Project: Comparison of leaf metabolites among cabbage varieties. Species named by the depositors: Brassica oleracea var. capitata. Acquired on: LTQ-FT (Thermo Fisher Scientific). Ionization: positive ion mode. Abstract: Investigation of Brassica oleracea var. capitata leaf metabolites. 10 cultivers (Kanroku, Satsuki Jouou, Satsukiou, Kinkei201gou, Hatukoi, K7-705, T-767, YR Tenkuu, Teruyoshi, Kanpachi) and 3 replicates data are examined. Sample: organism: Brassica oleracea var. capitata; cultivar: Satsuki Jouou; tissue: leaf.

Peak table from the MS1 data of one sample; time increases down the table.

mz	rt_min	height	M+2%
324.207	11.09	1.1e4	-
1140.654	11.09	9.0e3	-
1119.646	11.09	7.9e3	-
469.353	11.12	3.5e4	-
307.583	11.12	1.1e4	-
209.041	11.16	1.2e4	-
182.081	11.16	1.1e4	-
294.263	11.16	9.2e3	-
207.159	11.16	8.2e3	-
607.264	11.16	7.6e3	-
249.206	11.19	1.8e4	-
551.853	11.19	1.4e4	-
308.091	11.19	9.6e3	-
307.081	11.23	3.1e4	-
236.184	11.23	2.9e4	-
307.077	11.27	2.2e4	-
470.356	11.27	1.6e4	-
334.149	11.27	9.0e3	-
294.264	11.27	8.8e3	-
540.611	11.31	3.1e4	-
391.284	11.31	1.4e4	-
198.185	11.31	1.2e4	-
610.295	11.31	9.9e3	-
613.171	11.31	6.6e3	-
307.086	11.34	7.1e3	-
249.206	11.37	1.9e4	-
382.029	11.37	1.2e4	-
195.087	11.37	1.0e4	-
274.006	11.44	6.5e3	-
223.106	11.52	1.2e4	-
755.061	11.59	8.4e3	-
751.068	11.59	8.1e3	-
611.213	11.59	6.3e3	-
182.081	11.62	2.2e4	-
753.065	11.62	1.7e4	-
811.376	11.62	1.4e4	-
812.415	11.62	8.6e3	-
173.126	11.66	1.8e4	-
324.207	11.66	1.3e4	-
223.584	11.66	7.6e3	-
236.184	11.74	2.9e4	-
173.126	11.74	2.3e4	-
380.300	11.74	2.1e4	-
381.035	11.74	1.9e4	-
182.081	11.74	1.7e4	-
223.107	11.74	1.6e4	-
818.412	11.74	1.3e4	-
1102.621	11.77	9.1e3	-
198.185	11.77	7.9e3	-
469.353	11.84	2.9e4	-
818.913	11.84	1.4e4	-
391.284	11.84	1.4e4	-
236.184	11.87	3.4e4	-
1139.649	11.87	1.3e4	-
149.074	11.87	1.1e4	-
198.185	11.87	1.1e4	-
379.038	11.96	3.8e4	-
540.612	11.96	2.9e4	-
249.206	11.96	1.6e4	-
132.102	12.05	4.4e4	-
636.246	12.08	3.9e4	-
132.101	12.08	3.2e4	-
132.100	12.08	1.9e4	-
1495.723	12.11	4.7e4	-
377.032	12.11	1.0e4	-
610.295	12.15	1.6e4	-
382.028	12.18	1.8e4	-
282.131	12.18	1.7e4	-
263.146	12.18	1.4e4	-
313.115	12.21	4.0e4	-
379.037	12.21	3.5e4	-
319.150	12.21	2.0e4	-
282.135	12.21	1.9e4	-
236.180	12.23	6.0e3	-
297.039	12.26	4.2e4	-
1123.676	12.26	2.0e4	-
810.938	12.29	9.5e3	-
379.038	12.32	3.7e4	-
540.612	12.40	3.1e4	-
266.232	12.40	2.1e4	-
198.185	12.40	1.1e4	-
249.206	12.46	1.5e4	-
610.260	12.49	2.9e4	-
1101.619	12.49	1.6e4	-
380.300	12.52	4.0e4	-
223.583	12.52	3.2e4	-
164.072	12.52	2.6e4	-
610.273	12.52	2.0e4	-
377.032	12.52	2.0e4	-
132.102	12.55	4.5e4	-
636.246	12.55	3.9e4	-
338.253	12.55	2.6e4	-
811.401	12.62	2.8e4	-
335.181	12.62	1.8e4	-
610.210	12.66	2.6e4	-
249.206	12.66	1.9e4	-
381.035	12.66	1.8e4	-
612.208	12.69	3.9e4	-
469.339	12.73	7.7e3	-
1140.654	12.76	1.1e4	-
391.080	12.76	8.9e3	-
377.041	12.81	5.1e4	-
391.084	12.81	3.2e4	-
253.128	12.81	2.8e4	-
381.035	12.81	1.7e4	-
541.280	12.81	1.3e4	-
253.126	12.81	9.1e3	-
613.211	12.81	8.8e3	-
323.066	12.84	3.3e4	-
391.284	12.84	1.4e4	-
195.087	12.88	1.1e4	-
342.140	12.91	5.1e4	-
796.271	12.95	2.9e4	-
641.270	12.95	1.1e4	-
249.206	12.98	1.5e4	-
224.185	12.98	1.4e4	-
294.264	12.98	1.2e4	-
611.214	13.04	7.7e3	-
657.264	13.04	6.2e3	-
408.109	13.07	1.4e4	-
274.006	13.11	1.3e4	-
391.074	13.14	2.5e4	-
294.095	13.14	8.2e3	-
1118.763	13.14	5.8e3	-
1146.752	13.18	3.0e4	-
308.269	13.18	1.0e4	-
308.000	13.18	9.8e3	-
382.029	13.21	1.4e4	-
1495.699	13.21	1.0e4	-
195.087	13.27	9.4e3	-
249.206	13.30	1.7e4	-
224.012	13.30	7.6e3	-
380.041	13.30	5.3e3	-
391.284	13.34	1.3e4	-
324.207	13.34	9.5e3	-
282.279	13.34	7.1e3	-
811.902	13.37	7.6e3	-
326.142	13.41	2.2e4	-
268.061	13.41	9.5e3	-
378.039	13.44	2.4e4	-
249.206	13.44	1.7e4	-
610.273	13.44	1.6e4	-
508.148	13.44	1.6e4	-
224.185	13.44	1.3e4	-
540.593	13.44	7.5e3	-
1118.765	13.44	6.7e3	-
249.201	13.44	5.8e3	-
810.937	13.49	9.6e3	-
607.264	13.52	1.2e4	-
508.148	13.56	3.6e4	-
173.128	13.59	1.0e4	-
1104.704	13.59	9.7e3	-
381.035	13.62	1.7e4	-
391.284	13.62	1.2e4	-
1118.645	13.62	1.0e4	-
495.114	13.62	7.0e3	-
294.263	13.66	1.4e4	-
1140.655	13.71	1.2e4	-
1101.736	13.71	6.5e3	-
143.118	13.71	6.1e3	-
644.265	13.74	2.8e4	-
812.418	13.74	8.4e3	-
810.954	13.77	7.9e3	-
328.159	13.80	2.7e4	-
249.206	13.80	1.4e4	-
626.278	13.80	7.9e3	-
282.279	13.80	7.3e3	-
328.087	13.84	1.6e4	-
324.207	13.84	1.3e4	-
198.185	13.84	1.0e4	-
611.214	13.84	7.3e3	-
380.022	13.87	1.3e4	-
811.877	13.87	6.2e3	-
508.148	13.92	2.1e4	-
381.035	13.92	1.7e4	-
442.098	13.92	1.5e4	-
310.077	13.92	1.5e4	-
173.128	13.92	1.0e4	-
612.289	13.92	7.7e3	-
207.159	13.92	6.0e3	-
379.038	13.96	4.6e4	-
551.351	13.96	2.3e4	-
470.356	13.96	2.3e4	-
1147.756	13.96	2.2e4	-
195.087	13.99	1.0e4	-
223.582	13.99	7.6e3	-
541.281	14.03	1.4e4	-
381.035	14.06	1.9e4	-
249.206	14.06	1.8e4	-
308.269	14.06	7.4e3	-
1121.730	14.06	6.4e3	-
378.026	14.09	4.6e4	-
376.046	14.09	1.2e4	-
1102.623	14.09	7.1e3	-
328.088	14.15	4.7e4	-
320.133	14.15	1.3e4	-
542.086	14.15	1.1e4	-
310.077	14.18	3.8e4	-
442.098	14.18	3.2e4	-
224.185	14.18	1.4e4	-
